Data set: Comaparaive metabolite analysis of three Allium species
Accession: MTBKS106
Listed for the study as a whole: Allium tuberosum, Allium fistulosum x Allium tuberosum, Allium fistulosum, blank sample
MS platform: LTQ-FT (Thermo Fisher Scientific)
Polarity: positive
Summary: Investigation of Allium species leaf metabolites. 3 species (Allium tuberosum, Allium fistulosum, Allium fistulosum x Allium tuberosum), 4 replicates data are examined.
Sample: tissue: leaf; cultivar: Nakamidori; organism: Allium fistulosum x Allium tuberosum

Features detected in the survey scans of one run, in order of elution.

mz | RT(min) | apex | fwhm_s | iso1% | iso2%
269.948 | 1.05 | 1.5e4 | 26 | - | -
810.306 | 1.05 | 1.4e4 | 16 | 46 | -
810.294 | 1.05 | 1.4e4 | 14 | - | -
236.184 | 1.09 | 4.4e4 | 13 | - | -
816.970 | 1.12 | 2.2e4 | 13 | 49 | -
312.999 | 1.19 | 2.5e4 | 39 | - | -
376.039 | 1.26 | 9.0e4 | 16 | - | -
307.997 | 1.26 | 4.2e4 | 20 | 14 | 110
309.004 | 1.29 | 7.0e4 | 13 | - | -
267.951 | 1.29 | 6.0e4 | 53 | - | -
380.033 | 1.29 | 3.0e4 | 13 | - | -
553.932 | 1.29 | 2.8e4 | 14 | - | -
415.198 | 1.29 | 2.2e4 | 33 | - | -
541.282 | 1.29 | 2.2e4 | 9 | - | -
547.937 | 1.29 | 2.1e4 | 36 | - | -
829.876 | 1.29 | 1.6e4 | 27 | - | -
811.942 | 1.29 | 1.5e4 | 25 | - | -
265.955 | 1.36 | 5.9e4 | 9 | - | -
236.184 | 1.36 | 4.8e4 | 14 | - | -
1080.222 | 1.38 | 1.9e4 | 12 | - | -
548.272 | 1.43 | 1.6e4 | 13 | - | -
376.039 | 1.46 | 8.7e4 | 39 | - | -
309.993 | 1.46 | 3.0e4 | 12 | - | -
311.991 | 1.48 | 1.7e4 | 9 | - | -
267.951 | 1.51 | 5.1e4 | 9 | - | -
811.376 | 1.58 | 4.2e4 | 25 | - | -
1362.268 | 1.58 | 2.9e4 | 7 | - | -
309.990 | 1.58 | 2.1e4 | 6 | - | -
818.968 | 1.58 | 2.0e4 | 32 | - | -
811.342 | 1.58 | 1.5e4 | 19 | - | -
540.605 | 1.58 | 1.4e4 | 17 | - | -
267.951 | 1.60 | 4.5e4 | 13 | - | -
816.971 | 1.63 | 2.5e4 | 12 | - | -
309.994 | 1.65 | 3.0e4 | 22 | - | -
821.410 | 1.65 | 2.0e4 | 53 | - | -
1124.651 | 1.72 | 1.4e4 | 54 | - | -
236.185 | 1.79 | 5.3e4 | 9 | - | -
308.004 | 1.82 | 4.2e4 | 4 | - | -
313.992 | 1.92 | 2.2e4 | 42 | - | -
821.904 | 1.92 | 1.9e4 | 51 | - | -
376.039 | 2.01 | 8.7e4 | 16 | - | -
380.033 | 2.06 | 3.3e4 | 45 | - | -
415.449 | 2.08 | 1.6e4 | 15 | - | -
610.295 | 2.11 | 5.6e4 | 13 | - | -
267.951 | 2.16 | 5.4e4 | 36 | - | -
553.932 | 2.16 | 2.3e4 | 26 | - | -
541.283 | 2.16 | 2.1e4 | 14 | - | -
547.937 | 2.16 | 2.1e4 | 33 | - | -
380.034 | 2.18 | 2.3e4 | 7 | - | -
1102.670 | 2.18 | 1.9e4 | 200 | - | -
267.952 | 2.23 | 5.3e4 | 10 | - | -
311.991 | 2.23 | 1.9e4 | 25 | - | -
310.002 | 2.25 | 4.1e4 | 9 | 14 | -
265.954 | 2.35 | 5.8e4 | 23 | - | -
821.406 | 2.35 | 1.6e4 | 23 | 85 | -
415.450 | 2.40 | 1.9e4 | 13 | - | -
415.198 | 2.40 | 1.8e4 | 93 | - | -
379.039 | 2.40 | 1.7e4 | 63 | - | -
821.411 | 2.45 | 1.6e4 | 15 | - | -
309.994 | 2.50 | 4.5e4 | 22 | - | -
236.185 | 2.62 | 4.8e4 | 10 | - | -
307.997 | 2.62 | 3.3e4 | 22 | 16 | 50
812.921 | 2.64 | 1.4e4 | 12 | - | -
313.992 | 2.67 | 1.8e4 | 13 | - | -
267.951 | 2.74 | 5.9e4 | 6 | - | -
313.992 | 2.74 | 2.4e4 | 46 | - | -
1080.223 | 2.74 | 1.8e4 | 65 | - | -
309.995 | 2.79 | 5.4e4 | 10 | - | -
376.039 | 2.86 | 9.5e4 | 38 | - | -
817.006 | 2.86 | 1.5e4 | 57 | 49 | 80
829.374 | 2.89 | 1.5e4 | 77 | - | -
984.317 | 2.91 | 1.6e4 | 188 | - | -
811.378 | 2.93 | 4.4e4 | 16 | - | -
818.399 | 2.93 | 1.5e4 | 26 | - | -
1218.520 | 3.05 | 1.7e4 | 102 | - | -
236.184 | 3.13 | 4.5e4 | 17 | - | -
553.931 | 3.15 | 2.6e4 | 6 | - | -
553.254 | 3.15 | 1.5e4 | 28 | - | -
267.951 | 3.25 | 8.2e4 | 33 | - | -
376.040 | 3.27 | 1.0e5 | 9 | - | -
810.956 | 3.27 | 4.4e4 | 12 | - | -
415.199 | 3.27 | 2.2e4 | 10 | - | -
269.948 | 3.27 | 1.5e4 | 48 | - | -
380.033 | 3.32 | 3.3e4 | 16 | - | -
553.597 | 3.34 | 1.0e5 | 12 | - | -
540.613 | 3.34 | 9.3e4 | 6 | 74 | -
376.038 | 3.34 | 9.2e4 | 12 | - | -
265.954 | 3.34 | 8.9e4 | 14 | - | -
309.004 | 3.34 | 8.8e4 | 42 | - | -
812.422 | 3.34 | 7.6e4 | 25 | - | -
570.828 | 3.34 | 6.4e4 | 7 | - | -
810.843 | 3.34 | 5.3e4 | 17 | - | -
307.994 | 3.34 | 3.9e4 | 4 | 32 | -
810.472 | 3.34 | 3.6e4 | 6 | - | -
415.449 | 3.34 | 3.4e4 | 13 | - | -
834.411 | 3.34 | 3.4e4 | 7 | - | -
821.900 | 3.34 | 3.0e4 | 7 | - | -
553.932 | 3.34 | 2.6e4 | 46 | - | -
1253.535 | 3.34 | 2.6e4 | 7 | 71 | -
547.937 | 3.34 | 2.5e4 | 19 | - | -
